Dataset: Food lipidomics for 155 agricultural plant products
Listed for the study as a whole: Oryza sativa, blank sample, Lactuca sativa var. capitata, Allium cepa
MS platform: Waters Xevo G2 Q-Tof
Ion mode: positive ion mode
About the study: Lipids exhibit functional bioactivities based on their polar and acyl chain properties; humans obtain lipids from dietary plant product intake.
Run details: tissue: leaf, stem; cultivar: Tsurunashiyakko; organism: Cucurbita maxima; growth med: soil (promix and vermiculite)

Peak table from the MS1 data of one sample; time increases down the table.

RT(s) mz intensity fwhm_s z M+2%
423 713.639 1.2e3 2 - -
423 941.652 1.0e3 6 - -
423 1462.981 7.2e2 2 - -
423 548.541 4.8e2 1 - -
423 409.385 4.1e2 4 - -
423 607.596 3.2e2 5 - -
423 1010.845 1.3e3 4 1 -
423 1464.989 5.8e2 4 - -
423 813.568 5.2e2 4 - -
423 885.736 3.5e2 3 - -
423 549.529 3.1e2 6 - -
424 1010.823 8.3e2 4 1 -
424 596.486 5.8e2 4 - -
425 817.607 1.4e3 5 - -
425 237.112 5.8e2 6 - -
425 882.687 4.3e2 8 - -
425 780.630 3.9e2 7 - -
425 726.659 6.7e2 5 - -
425 870.631 5.8e2 7 - -
425 777.611 5.0e2 4 - -
425 681.566 5.0e2 3 - -
425 868.693 4.6e2 5 - -
425 580.459 4.6e2 7 - -
425 177.161 4.4e2 10 - -
425 819.617 3.6e2 5 - -
425 716.533 3.0e2 8 - -
426 787.468 1.1e3 4 1 62
426 789.444 9.3e2 8 - -
426 888.766 9.1e2 4 - -
426 840.689 8.1e2 6 - -
426 826.679 7.4e2 5 1 -
426 928.741 7.1e2 4 - -
426 898.673 7.0e2 5 - -
426 710.480 5.9e2 15 - -
426 778.628 5.5e2 7 - -
426 327.305 4.3e2 4 - -
426 263.130 3.3e2 3 - -
427 894.562 7.0e2 6 - -
427 251.122 5.9e2 5 - -
427 828.630 5.3e2 9 - -
427 626.577 5.1e2 2 - -
427 883.698 4.5e2 4 - -
427 818.627 4.5e2 6 - -
427 786.606 2.9e2 10 - -
427 545.528 1.3e3 5 - -
427 739.662 1.2e3 3 1 -
427 780.568 6.3e2 7 - -
427 633.610 4.2e2 5 - -
427 980.825 4.0e2 7 - -
428 918.766 6.0e2 6 - -
428 693.443 3.0e2 6 - -
429 1006.823 1.2e3 4 1 20
429 893.547 9.4e2 6 - -
429 1020.819 8.9e2 4 - -
429 905.744 8.7e2 4 - -
429 912.662 6.9e2 5 - -
429 752.645 6.1e2 8 - -
429 961.766 5.0e2 5 - -
429 947.744 3.0e2 5 - -
430 149.020 9.5e2 5 - -
430 552.417 6.7e2 3 - -
430 784.587 5.9e2 7 - -
430 413.793 4.3e2 3 - -
430 650.648 3.0e2 6 - -
431 911.655 7.5e2 5 - -
431 910.726 6.0e2 6 - -
431 981.603 4.0e2 4 - -
431 780.546 6.7e2 6 - -
431 279.159 4.7e2 3 - -
431 1468.034 3.6e2 6 - -
431 1466.005 3.5e2 6 - -
432 893.527 9.2e2 3 - -
432 298.274 6.3e2 4 - -
432 171.133 3.8e2 10 - -
432 895.569 3.2e2 5 - -
432 338.343 5.9e2 7 - -
432 1036.845 5.4e2 5 - -
432 596.477 4.5e2 11 - -
433 900.675 4.2e2 3 - -
433 764.651 2.9e2 4 - -
433 767.663 7.0e2 6 - -
433 726.672 4.1e2 5 - -
433 1010.844 3.1e2 3 - -
434 873.573 7.1e2 3 - -
434 765.680 4.9e2 3 - -
434 544.505 3.9e2 5 - -
434 894.542 7.6e2 7 1 -
434 749.675 7.3e2 3 - -
434 882.756 6.2e2 2 - -
434 298.264 5.4e2 1 - -
434 580.570 5.0e2 3 - -
434 852.717 4.9e2 2 - -
434 892.531 4.7e2 12 - -
434 897.672 3.9e2 4 - -
434 698.670 1.4e3 3 1 -
434 688.479 9.3e2 4 - -
434 785.586 6.9e2 2 - -
434 878.727 6.7e2 4 - -
434 580.561 5.3e2 2 - -
434 980.287 4.8e2 1 - -
